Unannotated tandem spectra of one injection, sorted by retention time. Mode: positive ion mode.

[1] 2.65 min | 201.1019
201.1029/1.00;184.1004/0.14;173.0714/0.02;158.0964/0.01
141.1053/0.01;137.0713/0.07;130.0653/0.05;126.0129/0.02
118.0657/0.07;116.0499/0.05;113.9639/0.01;102.0921/0.02
95.0610/0.02;69.0457/0.06

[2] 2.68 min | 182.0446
182.0472/1.00;164.0347/0.36;154.0500/0.23;137.0600/0.02
136.0394/0.13;110.0604/0.08;108.0447/0.12;100.0510/0.03
95.0498/0.02;95.0134/0.08;82.0657/0.02;69.0705/0.02
67.0550/0.02;55.0551/0.02

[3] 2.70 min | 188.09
188.0923/1.00;160.9541/0.02;145.1009/0.02;88.0223/0.29
54.9448/0.01

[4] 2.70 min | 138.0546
138.0553/1.00;121.0288/0.08;120.0450/0.13;111.0447/0.52
110.0607/0.64;96.0451/0.06;95.0497/0.06;93.0340/0.05
83.0611/0.08;83.0499/0.04;82.0662/0.14;81.0708/0.04
80.0503/0.04;67.0551/0.17

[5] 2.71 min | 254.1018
254.1026/1.00;236.0922/0.03;191.0700/0.02;165.0541/0.06
163.0749/0.02;152.0710/0.07;137.0598/0.15;103.0395/0.07
98.9849/0.04;90.0553/0.02;89.0603/0.04;88.0402/0.03
72.0453/0.11;60.0455/0.19

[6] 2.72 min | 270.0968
270.0975/1.00;252.0867/0.05;220.0794/0.03;182.0806/0.04
181.0502/0.05;176.0720/0.03;171.0903/0.03;166.0499/0.04
60.0453/0.13

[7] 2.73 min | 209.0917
209.0929/0.44;181.0975/0.44;146.1182/0.02;136.0622/0.07
103.0395/0.02;84.0452/0.22;71.0695/0.03;70.0661/1.00

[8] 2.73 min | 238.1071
238.1079/0.28;220.0971/0.07;202.0870/0.03;190.0869/0.04
175.0759/0.02;161.0605/0.02;149.0600/0.06;121.0652/0.03
107.0497/0.14;102.0557/0.11;86.0609/0.07;74.0609/0.05
72.0453/1.00;60.0454/0.04

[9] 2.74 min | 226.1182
210.0958/0.10;209.0927/1.00;197.0578/0.03;181.0970/0.21
107.9221/0.02;97.0900/0.03;84.0452/0.04;70.0661/0.35
69.9587/0.02;60.0453/0.04

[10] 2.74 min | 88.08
88.0765/1.00;72.0453/0.05;70.0661/0.32;70.0297/0.02
59.0613/0.03

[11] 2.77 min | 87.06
87.0561/1.00;70.0661/0.15;70.0295/0.02;59.0613/0.02

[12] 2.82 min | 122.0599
122.0605/0.52;95.0691/0.05;95.0498/0.23;94.0658/1.00
67.0552/0.04;53.0396/0.04

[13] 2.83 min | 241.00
241.0040/1.00;232.0029/0.18;223.9770/0.13;213.9932/0.22
184.0430/0.02;164.0745/0.02;101.8847/0.02;62.9032/0.02
60.0453/0.03

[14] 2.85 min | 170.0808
170.0815/0.30;153.0745/0.05;152.0710/1.00;134.0604/0.12
89.0718/0.04;72.0453/0.02

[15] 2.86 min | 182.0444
182.0452/1.00;165.0381/0.02;164.0345/0.46;163.0503/0.03
154.0503/0.33;137.0436/0.02;136.0396/0.23;117.0552/0.02
110.0607/0.15;108.0451/0.16;100.0512/0.03;95.0134/0.10
80.0503/0.02;71.0499/0.07

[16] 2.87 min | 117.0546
100.0764/0.04;88.0763/0.05;81.0343/0.05;72.0817/0.04
71.0501/0.38;70.0658/0.03;69.0345/1.00;59.0740/0.04
59.0501/0.20;58.0661/0.10;57.0345/0.11;55.0189/0.71
53.0397/0.11;53.0032/0.04

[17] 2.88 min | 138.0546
138.0552/1.00;120.0448/0.36;111.0445/0.60;110.0606/0.76
93.0341/0.06;83.0863/0.03;83.0614/0.04;82.0660/0.14
81.0707/0.03;80.0502/0.03;69.0344/0.05;67.0552/0.13
67.0429/0.03;65.0396/0.11

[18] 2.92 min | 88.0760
88.0764/1.00;72.0452/0.04;70.0661/0.26

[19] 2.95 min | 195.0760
195.0769/0.72;178.0504/0.02;164.9957/0.03;153.0663/0.27
133.0864/0.09;126.0749/0.02;125.0714/1.00;89.0605/0.31

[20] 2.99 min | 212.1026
196.0800/0.06;195.0770/1.00;153.0662/0.03;152.0705/0.08
125.0714/0.13

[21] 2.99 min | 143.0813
143.0819/1.00;115.0396/0.01;99.0920/0.02;98.0605/0.02
97.0768/0.03;96.0815/0.03;95.0614/0.02;83.0866/0.06
72.0818/0.21;61.0406/0.01;60.0454/0.06;55.0552/0.02

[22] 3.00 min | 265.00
256.0038/0.26;241.9880/1.00;223.9773/0.33

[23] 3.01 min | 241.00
241.0039/1.00;232.0035/0.18;223.9772/0.11;213.9928/0.28
203.9654/0.03;149.0242/0.03;121.0650/0.03;52.0690/0.02

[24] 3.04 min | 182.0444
182.0450/1.00;164.0346/0.44;163.0872/0.10;154.0504/0.35
136.0396/0.27;126.1298/0.04;110.0606/0.07;108.0451/0.18
100.0513/0.20;95.0131/0.04;64.9067/0.03

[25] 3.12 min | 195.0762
195.0771/0.77;153.0663/0.24;133.0868/0.08;126.0749/0.04
125.0715/1.00;89.0605/0.32;70.0662/0.03

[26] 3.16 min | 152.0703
152.0710/0.18;135.0643/0.06;134.0606/1.00;133.0524/0.12
120.0451/0.21;108.0450/0.03;107.0858/0.03;106.0663/0.02
105.0580/0.09;104.0502/0.10;80.0503/0.03;79.0551/0.03
59.0740/0.10;58.0661/0.11

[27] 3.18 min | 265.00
256.0038/0.32;241.9880/1.00;223.9774/0.39

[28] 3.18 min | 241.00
241.0040/1.00;232.0040/0.15;223.9770/0.13;213.9932/0.21
120.9273/0.03

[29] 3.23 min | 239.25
239.2489/1.00;212.8317/0.06;180.0985/0.05;133.0860/0.18
126.9500/0.04;89.0606/0.28;53.9773/0.03

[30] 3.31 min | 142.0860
142.0867/1.00;96.0818/0.45;83.0864/0.22;82.0660/0.05
68.0505/0.09;60.0455/0.48;55.0554/0.07

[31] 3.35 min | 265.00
265.0039/0.81;256.0036/0.25;241.9879/1.00;223.9774/0.33

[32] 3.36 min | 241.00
241.0039/1.00;232.0035/0.19;223.9779/0.16;213.9935/0.18
187.8621/0.02;60.0455/0.03

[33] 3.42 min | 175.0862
175.0868/0.46;158.0603/1.00;157.0763/0.40;132.0449/0.60
130.0656/0.52;98.9848/0.41;94.0662/0.06;59.0499/0.06
52.9695/0.06

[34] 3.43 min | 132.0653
132.0659/0.30;114.0555/0.11;101.0354/0.13;91.0548/0.04
88.0764/0.04;86.0974/0.04;86.0609/0.05;85.0293/0.04
73.0295/0.12;72.0453/0.10;68.0505/0.03;60.0454/1.00
58.0297/0.14;57.0577/0.03

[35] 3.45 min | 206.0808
206.0817/0.94;177.1105/0.07;161.0601/0.54;150.0271/0.09
149.0238/1.00;138.0553/0.12;133.0653/0.13;121.0292/0.07
120.0449/0.61;116.0534/0.51;87.0448/0.07;69.0344/0.10
57.0709/0.11;54.9408/0.05

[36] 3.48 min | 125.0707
125.0714/1.00;111.0212/0.12;107.0607/0.07;81.0455/0.04

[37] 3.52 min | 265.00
265.0039/0.91;256.0037/0.30;241.9878/1.00;223.9774/0.36

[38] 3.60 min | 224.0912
224.0921/1.00;206.0813/0.04;188.0704/0.02;178.0866/0.03
165.0550/0.03;161.0601/0.06;160.0758/0.02;122.0605/0.08
120.0449/0.01;107.0497/0.16;90.0556/0.02;88.0400/0.06
72.0453/0.15;60.0454/0.11

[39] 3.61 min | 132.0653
132.0660/0.27;129.8362/0.03;114.0924/0.03;114.0555/0.11
86.0608/0.03;85.0293/0.03;84.0452/0.02;73.0293/0.15
72.0516/0.02;72.0455/0.08;70.0297/0.03;68.0504/0.04
60.0454/1.00;58.0662/0.02

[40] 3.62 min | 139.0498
139.0506/0.26;122.0438/0.03;121.0402/1.00;93.0456/0.02
83.0611/0.02

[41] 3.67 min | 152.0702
152.0709/0.45;135.0637/0.04;134.0605/1.00;106.0656/0.03
89.0607/0.07;59.0739/0.14;58.0662/0.13

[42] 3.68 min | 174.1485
174.1494/1.00;158.0604/0.01;156.1387/0.10;145.0651/0.01
119.0865/0.01;116.1075/0.09;114.0920/0.03;114.0555/0.06
98.9849/0.04;98.0972/0.16;70.0663/0.01;69.0711/0.01
59.0502/0.04;55.0554/0.01

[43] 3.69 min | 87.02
87.0197/0.45;70.0662/0.26;69.9933/1.00

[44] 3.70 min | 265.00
256.0035/0.31;241.9879/1.00;223.9775/0.38

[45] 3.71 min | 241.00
232.0036/0.81;223.9780/0.46;213.9928/1.00;192.2402/0.09
177.1673/0.10;92.9703/0.08;60.0454/0.13

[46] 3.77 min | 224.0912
224.0922/1.00;206.0816/0.04;178.0867/0.03;165.0553/0.03
161.0601/0.08;160.0761/0.02;133.0652/0.03;122.0605/0.08
120.0451/0.02;107.0498/0.17;90.0559/0.02;88.0403/0.06
72.0453/0.15;60.0454/0.10

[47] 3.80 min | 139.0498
139.0505/0.35;122.0436/0.04;121.0402/1.00;95.0610/0.03
93.0456/0.05;83.0864/0.03

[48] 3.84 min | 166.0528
149.0244/0.07;121.0326/0.11;102.0556/1.00

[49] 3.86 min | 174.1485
174.1493/1.00;156.1388/0.11;132.0658/0.01;116.1076/0.08
114.0916/0.01;114.0557/0.02;98.9848/0.04;98.0971/0.16
87.0450/0.01;81.0707/0.01;74.9497/0.01;69.0707/0.01
59.0502/0.04;58.0661/0.01

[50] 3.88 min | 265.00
265.0040/0.83;256.0037/0.26;241.9879/1.00;223.9773/0.33

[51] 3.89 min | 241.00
241.0039/1.00;232.0035/0.19;223.9767/0.10;213.9932/0.23
204.8327/0.02;139.9152/0.02;98.0895/0.02;88.0139/0.02
67.9033/0.01

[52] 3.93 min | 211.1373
211.1385/1.00;194.1318/0.03;193.1279/0.63;186.8541/0.03
178.8293/0.03;114.0996/0.03;98.9849/0.04;96.0714/0.03
67.9931/0.02

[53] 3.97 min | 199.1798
199.1811/0.34;111.1176/0.19;100.0768/0.25;74.0973/1.00
69.0710/0.24

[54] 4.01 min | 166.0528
149.0248/0.07;121.0323/0.11;102.0557/1.00;59.0501/0.02

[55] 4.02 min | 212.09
194.1314/0.33;193.1277/1.00;90.0920/0.10;88.0763/0.09

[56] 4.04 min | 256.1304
256.1311/0.15;174.1494/1.00;156.1388/0.10;98.0969/0.03

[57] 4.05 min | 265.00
256.0036/0.31;241.9880/1.00;223.9772/0.29;196.9669/0.03

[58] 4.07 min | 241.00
241.0040/1.00;233.8706/0.02;233.1598/0.02;232.0035/0.22
223.9772/0.12;213.9930/0.26;182.0163/0.02;139.9153/0.02
73.0294/0.02

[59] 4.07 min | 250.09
241.9882/1.00;232.0837/0.66;223.9774/0.24;187.0508/0.06
145.0280/0.05;135.0555/0.10;98.9852/0.57;93.0118/0.05
87.0451/0.10;77.8750/0.05;59.9680/0.05

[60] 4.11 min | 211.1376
211.1385/1.00;194.1313/0.04;193.1278/0.49

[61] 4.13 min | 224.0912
224.0922/1.00;122.0608/0.08;107.0495/0.11;88.0042/0.05
72.0452/0.10;60.0454/0.05

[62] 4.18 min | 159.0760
159.0771/0.14;132.8429/0.03;132.0661/1.00;123.0558/0.11
114.0558/0.11;109.9785/0.03;96.0452/0.04;93.0451/0.05
81.0460/0.03;72.0456/0.03;60.0454/0.26;58.0662/0.03

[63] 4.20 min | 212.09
194.1313/0.28;193.1279/1.00;193.0998/0.02;167.8102/0.03
72.0814/0.02

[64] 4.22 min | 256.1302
256.1310/0.18;175.1528/0.04;174.1494/1.00;156.1385/0.11
126.0362/0.03;98.0972/0.03;82.8870/0.02

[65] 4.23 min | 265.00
265.0040/0.85;256.0037/0.25;241.9879/1.00;223.9771/0.33

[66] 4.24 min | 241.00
241.0036/1.00;232.0034/0.17;223.9774/0.11;218.8195/0.02
213.9929/0.24;91.9594/0.01;75.9880/0.02;52.9893/0.01

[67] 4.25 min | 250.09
250.0937/1.00;241.9876/0.93;233.0868/0.08;232.0837/0.81
223.9779/0.26;152.8331/0.05;135.0569/0.06;114.9293/0.05
113.0630/0.05;98.9849/0.66;69.9666/0.05;59.0499/0.05

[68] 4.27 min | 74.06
74.0610/0.16;56.0505/1.00

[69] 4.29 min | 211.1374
211.1384/1.00;194.1309/0.04;193.1278/0.50;167.1484/0.01

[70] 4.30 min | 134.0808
134.0815/0.11;116.0711/0.04;102.0556/0.03;98.0971/0.05
88.0401/0.05;75.0642/0.02;74.0609/1.00;56.0505/0.17

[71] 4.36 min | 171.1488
171.1496/1.00;111.0562/0.02;89.0717/0.88;83.0864/0.10
72.0453/0.44

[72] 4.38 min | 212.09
194.1313/0.21;193.1277/1.00;193.0982/0.06;167.1485/0.03
113.0000/0.03;93.8911/0.03;90.0922/0.03;88.0763/0.05
87.0081/0.03

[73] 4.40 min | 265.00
265.0039/0.88;256.0038/0.30;241.9879/1.00;223.9773/0.38

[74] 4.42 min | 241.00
241.0039/1.00;232.0042/0.20;223.9777/0.10;213.9922/0.18
90.1092/0.02

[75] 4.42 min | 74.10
74.0973/0.81;56.0505/1.00

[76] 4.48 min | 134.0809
134.0815/0.11;116.1075/0.04;116.0712/0.04;102.0554/0.03
98.0971/0.15;88.0401/0.05;75.0642/0.02;74.0609/1.00
56.0505/0.18

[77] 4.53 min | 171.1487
171.1496/1.00;107.9242/0.02;89.0717/0.88;83.0864/0.14
72.0453/0.41

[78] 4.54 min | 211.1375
211.1382/1.00;194.1315/0.02;193.1275/0.50;193.0990/0.13
190.8618/0.01;151.0871/0.05;90.0920/0.02

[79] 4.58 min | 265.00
265.0039/0.95;256.0037/0.36;241.9877/1.00;223.9770/0.38

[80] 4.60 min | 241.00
241.0040/1.00;232.0037/0.15;223.9771/0.14;213.9926/0.29
60.0454/0.04

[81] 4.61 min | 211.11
211.1086/0.73;193.1277/1.00;193.0992/0.41;152.8863/0.04
151.0875/0.07;69.9685/0.05

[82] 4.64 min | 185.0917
185.0925/0.92;167.0822/0.05;139.0868/0.02;137.0717/0.02
103.0953/0.09;102.0919/1.00

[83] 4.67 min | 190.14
172.1335/0.68;162.0555/0.09;154.1232/0.05;149.0235/0.24
116.1075/1.00;114.0917/0.26;98.0971/0.47;96.0814/0.05
85.9313/0.02;70.0660/0.02

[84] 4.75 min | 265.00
256.0036/0.35;241.9880/1.00;237.9928/0.02;223.9774/0.35
196.9664/0.03

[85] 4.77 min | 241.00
241.0037/1.00;232.0037/0.23;223.9773/0.07;213.9924/0.25
94.0754/0.04;79.0807/0.04

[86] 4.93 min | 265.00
256.0038/0.37;242.0128/0.03;241.9882/1.00;223.9775/0.36
72.0818/0.03

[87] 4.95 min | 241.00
232.0032/0.77;223.9777/0.36;222.0768/0.87;221.1709/0.25
213.9927/0.97;165.0548/1.00;125.9156/0.17;116.1509/0.17
102.0532/0.14;76.9729/0.17

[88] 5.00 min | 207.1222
150.0265/0.05;133.0864/0.32;131.0709/0.27;121.0865/0.23
116.0533/0.21;103.0760/0.20;89.0605/1.00;87.0449/0.97
59.0502/0.30

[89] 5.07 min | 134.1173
134.1179/0.51;116.1076/0.31;116.0711/0.03;102.0556/0.05
98.0971/1.00;89.0604/0.02;88.0401/0.03;75.0643/0.02
74.0610/0.98;70.0659/0.03;58.0661/0.03;56.0505/0.20

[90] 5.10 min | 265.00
256.0035/0.25;241.9879/1.00;223.9775/0.41;196.9664/0.05

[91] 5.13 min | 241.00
232.0035/0.59;231.2079/0.09;223.9774/0.51;222.0775/0.82
213.9930/1.00;165.0553/0.51;156.9746/0.09;121.0285/0.18
91.0839/0.09;60.9059/0.07;60.0454/0.39

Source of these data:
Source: Burkholderia_sp
Instrument: Q Exactive
Preparation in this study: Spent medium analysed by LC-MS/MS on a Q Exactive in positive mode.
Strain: URHA0054
Treatment: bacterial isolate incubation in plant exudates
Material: spent medium
Method: Q Exactive, positive mode, LC-MS/MS
Dataset: Avena isolates exudates uptake
Keywords: Avena, isolates, exudates, uptake
Repository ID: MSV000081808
